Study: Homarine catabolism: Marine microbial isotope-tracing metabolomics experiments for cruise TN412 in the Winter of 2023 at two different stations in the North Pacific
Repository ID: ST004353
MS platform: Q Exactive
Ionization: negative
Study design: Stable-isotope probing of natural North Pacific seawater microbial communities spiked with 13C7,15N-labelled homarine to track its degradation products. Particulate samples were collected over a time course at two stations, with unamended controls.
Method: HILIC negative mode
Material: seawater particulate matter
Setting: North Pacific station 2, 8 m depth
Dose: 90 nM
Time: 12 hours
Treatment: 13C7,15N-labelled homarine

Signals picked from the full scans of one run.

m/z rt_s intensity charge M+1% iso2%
203.013 91 5.2e4 - - -
143.035 91 4.9e4 - - -
166.062 91 4.6e4 - - -
473.283 91 4.6e4 - - -
329.128 92 1.0e5 - - -
173.046 92 8.3e4 - - -
123.067 92 7.2e4 - - -
228.089 92 5.6e4 - - -
314.900 92 5.4e4 - - -
221.155 93 5.9e4 - - -
114.935 93 5.8e4 - - -
283.638 93 4.9e4 - - -
162.982 94 3.0e5 - - -
118.992 94 2.2e5 - - -
141.001 94 1.2e5 - - -
401.088 94 5.5e4 - - -
239.140 94 5.2e4 - - -
150.030 94 4.3e4 - - -
171.138 95 3.3e5 1 15 -
61.009 95 4.0e4 - - -
225.113 97 8.7e4 - - -
211.912 97 7.2e4 - - -
148.112 97 5.1e4 - - -
61.017 97 3.8e5 - - -
187.133 97 7.5e4 - - -
288.998 97 6.9e4 - - -
212.236 97 5.9e4 - - -
173.118 98 1.3e5 - - -
173.005 98 5.4e4 - - -
283.630 98 5.1e4 - - -
146.024 98 4.9e4 - - -
165.040 98 4.9e4 - - -
80.916 98 4.2e4 - - -
212.132 99 6.0e4 - - -
212.875 99 4.8e4 - - -
211.279 99 4.4e4 - - -
89.023 99 4.1e4 - - -
184.007 100 4.6e4 - - -
89.042 102 5.9e4 - - -
176.082 102 5.3e4 - - -
313.145 102 5.1e4 - - -
311.169 102 5.1e4 - - -
131.043 102 4.5e4 - - -
187.073 102 4.2e4 - - -
140.046 103 1.1e5 - - -
96.008 103 8.9e4 - - -
146.054 103 7.8e4 - - -
169.051 103 7.3e4 - - -
166.061 103 7.2e4 - - -
150.030 103 7.1e4 - - -
146.046 103 6.5e4 - - -
112.051 103 6.4e4 - - -
199.098 103 6.3e4 - - -
227.105 103 6.0e4 - - -
159.030 103 5.5e4 - - -
123.030 103 4.9e4 - - -
200.057 103 4.9e4 - - -
152.082 103 4.7e4 - - -
193.073 103 4.6e4 - - -
155.035 103 4.5e4 - - -
108.044 103 4.5e4 - - -
114.935 104 5.0e4 - - -
271.086 105 5.3e4 - - -
453.851 105 4.6e4 - - -
119.049 105 4.0e4 - - -
143.107 106 3.7e5 1 9 -
173.022 106 6.0e4 - - -
159.102 106 5.8e4 - - -
319.140 107 2.6e5 1 20 -
179.034 107 1.1e5 - - -
80.916 107 4.3e4 - - -
311.187 108 4.2e4 - - -
153.091 108 4.2e4 - - -
214.968 109 1.6e5 - - -
160.084 110 4.9e4 - - -
134.894 110 4.3e4 - - -
216.965 110 5.8e4 - - -
165.019 111 7.6e4 - - -
159.007 112 4.8e4 - - -
184.007 112 4.1e4 - - -
80.011 113 3.9e5 - - -
249.977 113 3.4e5 - - -
114.935 113 5.5e4 - - -
151.039 113 5.5e4 - - -
473.283 113 4.1e4 - - -
197.082 114 5.8e4 - - -
205.073 114 5.0e4 - - -
129.091 116 2.0e5 - - -
93.045 116 7.0e4 - - -
137.054 116 5.2e4 - - -
151.070 116 4.5e4 - - -
158.035 116 4.4e4 - - -
103.029 116 4.2e4 - - -
123.067 117 1.1e5 - - -
237.089 117 7.5e4 - - -
93.028 117 5.9e4 - - -
215.069 117 4.4e4 - - -
207.012 118 1.3e5 - - -
94.040 118 1.0e5 - - -
61.027 118 7.4e4 - - -
110.071 118 4.5e4 - - -
76.987 119 3.2e5 - - -
69.008 119 2.0e5 - - -
171.102 119 9.9e4 - - -
169.051 119 8.6e4 - - -
72.008 119 7.0e4 - - -
145.086 119 6.8e4 - - -
135.044 119 6.5e4 - - -
132.039 119 5.4e4 - - -
255.100 119 4.7e4 - - -
124.051 120 4.0e5 - - -
67.029 120 2.4e5 - - -
99.019 120 2.0e5 - - -
242.176 120 1.7e5 - - -
165.077 120 1.3e5 - - -
100.039 120 1.2e5 - - -
125.071 120 8.3e4 - - -
227.105 120 7.2e4 - - -
112.039 120 7.0e4 - - -
146.046 120 6.7e4 - - -
218.105 120 5.5e4 - - -
97.003 120 4.8e4 - - -
187.081 120 4.7e4 - - -
131.043 120 4.6e4 - - -
95.024 121 3.9e5 - - -
177.078 121 3.2e5 - - -
144.056 121 2.9e5 - - -
162.078 121 1.6e5 - - -
119.024 121 1.6e5 - - -
190.073 121 1.5e5 - - -
185.083 121 1.5e5 - - -
104.024 121 1.2e5 - - -
110.043 121 1.1e5 - - -
133.059 121 1.1e5 - - -
117.020 121 1.1e5 - - -
109.051 121 1.0e5 - - -
203.093 121 9.4e4 - - -
149.082 121 8.7e4 - - -
112.984 121 8.4e4 - - -
147.056 121 7.1e4 - - -
187.073 121 6.1e4 - - -
579.811 121 5.4e4 - - -
141.066 121 5.3e4 - - -
182.047 121 4.9e4 - - -
158.054 121 4.8e4 - - -
108.032 121 4.6e4 - - -
164.065 121 4.6e4 - - -
224.094 121 4.4e4 - - -
160.070 121 4.1e4 - - -
175.062 122 2.8e5 - - -
174.078 122 1.6e5 - - -
160.062 122 1.5e5 - - -
79.029 122 1.1e5 - - -
84.019 122 1.1e5 - - -
119.035 122 8.1e4 - - -
140.046 122 7.6e4 - - -
176.057 122 7.0e4 - - -
61.005 122 6.7e4 - - -
137.071 122 6.5e4 - - -
241.084 122 6.2e4 - - -
227.093 122 6.1e4 - - -
61.017 123 1.7e5 - - -
98.024 123 1.7e5 - - -
179.034 124 5.1e4 - - -
224.985 125 1.5e5 - - -
139.062 125 4.3e4 - - -
61.005 126 7.4e4 - - -
401.871 126 4.2e4 - - -
300.182 127 1.1e5 - - -
98.035 127 1.1e5 - - -
61.027 127 6.9e4 - - -
116.034 127 5.0e4 - - -
187.098 127 4.7e4 - - -
211.912 127 4.5e4 - - -
199.007 128 1.0e5 - - -
193.108 128 1.0e5 - - -
206.046 128 8.6e4 - - -
105.055 129 8.4e4 - - -
129.055 129 7.5e4 - - -
199.170 129 4.9e4 - - -
632.794 129 4.8e4 - - -
157.012 129 4.5e4 - - -
115.075 130 3.9e5 - - -
93.033 130 2.7e5 - - -
61.115 130 1.7e5 - - -
137.023 130 1.2e5 - - -
138.019 130 7.9e4 - - -
152.082 130 5.8e4 - - -
149.060 131 3.0e5 - - -
154.087 131 7.9e4 - - -
242.105 131 6.3e4 - - -
181.051 131 4.7e4 - - -
180.033 131 4.2e4 - - -
200.094 133 1.4e5 - - -
201.078 133 1.2e5 - - -
143.035 133 9.6e4 - - -
138.030 133 7.9e4 - - -
243.100 133 7.3e4 - - -
112.051 133 5.9e4 - - -
215.105 133 5.3e4 - - -
